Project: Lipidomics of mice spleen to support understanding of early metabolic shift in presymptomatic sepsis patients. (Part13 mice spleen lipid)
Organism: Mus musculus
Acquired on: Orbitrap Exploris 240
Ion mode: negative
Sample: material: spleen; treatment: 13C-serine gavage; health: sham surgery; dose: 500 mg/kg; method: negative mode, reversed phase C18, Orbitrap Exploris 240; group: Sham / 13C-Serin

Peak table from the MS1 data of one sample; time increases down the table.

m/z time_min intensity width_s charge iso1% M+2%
759.022 2.95 4.6e5 8 1 65 34
797.028 2.95 3.7e5 7 1 70 -
743.052 2.95 2.3e5 7 - - -
255.770 2.95 2.1e5 7 - - -
795.107 2.95 1.8e5 8 - - -
769.050 2.95 1.6e5 7 - - -
1334.204 2.95 1.1e5 5 - - -
793.109 2.96 4.3e5 7 - - -
741.012 2.96 2.0e5 8 1 44 -
749.043 2.97 5.7e5 8 - - -
836.076 2.97 2.2e5 6 - - -
991.418 2.98 3.0e5 3 1 80 -
341.049 2.98 1.2e5 3 - - -
745.116 2.99 2.5e5 6 1 68 44
729.995 2.99 1.2e5 3 - - -
518.143 3.01 8.3e5 4 1 27 84
956.280 3.01 1.7e5 3 1 45 -
954.281 3.01 1.5e5 4 1 82 -
655.068 3.01 1.2e5 6 1 64 47
935.356 3.01 1.1e5 5 1 81 67
473.270 3.02 7.2e5 4 1 27 -
502.223 3.02 5.5e5 4 1 27 -
445.275 3.02 3.2e5 4 1 18 -
522.136 3.02 2.8e5 4 1 23 -
486.159 3.02 2.8e5 4 1 25 -
505.172 3.02 2.4e5 4 1 29 41
457.298 3.02 1.9e5 4 1 22 -
480.170 3.02 1.7e5 4 - - -
570.211 3.02 1.5e5 4 - - -
393.277 3.02 1.4e5 3 - - -
631.078 3.02 1.2e5 5 - - -
505.051 3.03 1.7e5 4 1 40 28
373.045 3.03 1.7e5 5 - - -
384.161 3.04 3.3e5 5 1 26 -
421.226 3.04 2.7e5 5 1 24 -
355.158 3.04 2.5e5 5 1 38 -
467.190 3.04 1.8e5 5 1 26 -
476.086 3.04 1.8e5 5 1 28 60
594.395 3.04 1.3e5 4 1 44 -
417.207 3.04 1.0e5 5 - - -
299.026 3.04 9.8e4 5 - - -
641.107 3.05 2.6e5 4 1 62 45
420.068 3.05 2.1e5 5 1 20 13
374.132 3.05 2.1e5 5 1 32 39
416.074 3.06 7.6e5 5 1 19 92
426.103 3.06 2.0e5 5 1 29 65
219.892 3.06 1.3e5 6 - - -
221.889 3.06 1.2e5 7 - - -
737.016 3.08 3.3e5 3 - - -
207.837 3.08 2.5e5 5 - - -
205.840 3.08 2.4e5 6 - - -
255.822 3.08 1.4e5 8 - - -
210.950 3.09 5.2e5 10 - - -
219.845 3.09 5.2e5 8 - - -
221.842 3.09 3.3e5 8 - - -
299.002 3.09 2.2e5 5 - - -
215.868 3.09 2.1e5 7 - - -
341.049 3.09 1.8e5 3 - - -
257.819 3.09 1.3e5 10 - - -
502.138 3.09 1.3e5 8 - - -
261.892 3.09 1.3e5 3 - - -
217.866 3.09 1.3e5 8 - - -
492.108 3.09 1.1e5 8 1 22 83
229.920 3.09 1.0e5 7 - - -
522.136 3.10 5.1e5 2 - - -
493.242 3.10 3.8e5 9 1 31 -
545.272 3.10 1.3e5 2 - - -
516.147 3.10 1.2e5 2 - - -
223.028 3.11 8.2e5 8 - - -
746.118 3.11 4.0e5 3 1 72 38
297.047 3.11 3.2e5 4 - - -
486.159 3.11 2.8e5 3 - - -
480.170 3.11 1.7e5 3 - - -
505.051 3.11 1.0e5 4 - - -
745.118 3.13 5.0e5 4 - - -
655.068 3.13 3.7e5 3 1 56 43
224.027 3.13 1.0e5 5 - - -
445.275 3.14 2.8e5 7 - - -
446.845 3.14 1.0e5 7 - - -
791.583 3.15 7.4e5 3 1 37 13
502.223 3.15 7.3e5 5 1 26 5
265.148 3.15 6.8e5 5 1 13 -
403.306 3.15 6.7e5 4 1 23 -
277.184 3.15 6.3e5 5 1 14 -
291.200 3.15 4.8e5 5 1 15 -
700.168 3.15 4.2e5 5 1 30 -
288.936 3.15 4.2e5 9 1 16 12
293.179 3.15 3.8e5 4 1 27 -
772.454 3.15 3.7e5 3 1 53 14
309.174 3.15 3.7e5 4 1 24 -
281.249 3.15 3.5e5 3 - - -
570.211 3.15 3.3e5 7 1 40 -
457.297 3.15 3.3e5 7 1 24 -
248.900 3.15 3.2e5 5 - - -
305.216 3.15 3.1e5 5 1 16 -
843.489 3.15 2.6e5 3 1 36 35
523.252 3.15 2.5e5 7 1 33 -
807.577 3.15 2.5e5 4 - - -
739.566 3.15 2.3e5 5 1 52 -
768.156 3.15 2.2e5 5 1 39 -
570.846 3.15 2.1e5 22 - - -
353.200 3.15 2.1e5 5 - - -
781.556 3.15 2.1e5 3 1 60 41
603.228 3.15 2.1e5 5 1 27 -
840.487 3.15 2.0e5 3 - - -
842.491 3.15 1.9e5 3 - - -
717.105 3.15 1.8e5 5 1 51 44
841.489 3.15 1.8e5 3 - - -
762.425 3.15 1.7e5 3 1 47 -
671.215 3.15 1.6e5 5 - - -
320.886 3.15 1.6e5 6 - - -
1470.182 3.15 1.6e5 3 1 92 -
337.205 3.15 1.5e5 5 - - -
461.116 3.15 1.5e5 9 1 47 -
790.586 3.15 1.5e5 3 - - -
1005.499 3.15 1.4e5 5 1 37 -
508.281 3.15 1.3e5 3 - - -
762.138 3.15 1.3e5 5 - - -
343.994 3.15 1.3e5 8 - - -
381.174 3.15 1.2e5 5 - - -
397.226 3.15 1.2e5 4 - - -
706.185 3.15 1.1e5 5 - - -
716.142 3.15 1.1e5 5 - - -
999.482 3.15 1.1e5 4 - - -
789.445 3.15 1.1e5 3 - - -
1067.471 3.15 1.1e5 4 - - -
381.231 3.15 1.1e5 4 - - -
859.570 3.15 1.1e5 3 1 43 -
837.490 3.15 1.1e5 3 - - -
491.359 3.15 9.9e4 8 - - -
780.520 3.15 9.9e4 3 - - -
378.857 3.15 9.8e4 6 - - -
319.231 3.15 9.8e4 4 - - -
632.181 3.16 4.6e5 5 1 28 -
310.931 3.16 2.3e5 114 - - -
1081.902 3.16 2.1e5 3 1 83 -
731.065 3.16 2.0e5 4 1 52 49
830.126 3.16 1.3e5 5 - - -
519.187 3.16 1.2e5 3 - - -
248.960 3.16 1.1e5 7 - - -
456.862 3.16 1.1e5 5 - - -
836.143 3.16 1.1e5 5 - - -
310.870 3.16 1.0e5 8 - - -
677.139 3.16 1.0e5 3 - - -
316.887 3.16 9.9e4 7 - - -
541.257 3.17 2.4e5 7 - - -
583.138 3.18 7.1e5 8 - - -
371.066 3.18 2.0e5 5 1 30 20
597.079 3.18 1.7e5 3 1 52 -
299.027 3.18 1.6e5 6 1 21 -
857.462 3.18 1.5e5 5 - - -
860.460 3.18 1.3e5 3 - - -
377.273 3.18 1.3e5 12 1 31 -
373.045 3.19 6.7e5 10 1 33 15
492.194 3.19 5.8e5 8 1 25 32
486.159 3.20 2.9e5 4 - - -
505.172 3.20 2.2e5 3 1 26 32
480.170 3.20 1.8e5 3 1 25 -
207.976 3.20 1.1e5 33 - - -
239.949 3.20 1.0e5 32 - - -
785.092 3.20 9.9e4 4 - - -
522.136 3.21 6.2e5 4 1 27 10
493.242 3.21 3.4e5 32 1 30 -
221.025 3.21 2.6e5 32 - - -
754.076 3.21 1.3e5 10 1 56 -
545.272 3.21 1.3e5 3 - - -
516.147 3.21 1.2e5 3 - - -
709.095 3.21 1.2e5 3 - - -
225.897 3.21 1.1e5 32 - - -
346.018 3.21 1.0e5 32 - - -
517.277 3.21 1.0e5 3 - - -
686.059 3.22 2.4e5 3 - - -
541.149 3.22 2.3e5 5 1 25 71
504.135 3.22 1.3e5 31 - - -
674.128 3.23 7.0e5 3 1 54 50
684.060 3.23 4.1e5 3 - - -
676.027 3.23 4.0e5 5 1 47 27
567.088 3.23 2.9e5 4 - - -
401.263 3.23 1.2e5 3 - - -
657.137 3.25 7.2e5 3 1 50 38
710.050 3.25 6.6e5 4 1 64 40
525.077 3.25 2.7e5 3 - - -
584.139 3.25 2.5e5 5 - - -
463.095 3.25 2.5e5 3 1 25 -
699.107 3.25 1.6e5 3 - - -
593.121 3.25 1.3e5 6 - - -
308.907 3.25 1.1e5 45 - - -
668.032 3.26 6.8e5 4 1 49 -
449.079 3.26 6.5e5 3 - - -
203.087 3.26 6.1e5 4 - - -
737.992 3.26 4.4e5 3 - - -
720.011 3.26 4.2e5 4 1 52 72
658.004 3.26 3.1e5 4 1 56 -
623.108 3.26 2.5e5 4 1 59 90
203.074 3.26 2.4e5 4 - - -
491.090 3.26 2.1e5 3 - - -
701.086 3.26 1.9e5 4 - - -
201.071 3.26 1.3e5 5 - - -
762.057 3.26 1.1e5 3 - - -
697.047 3.26 1.1e5 3 - - -
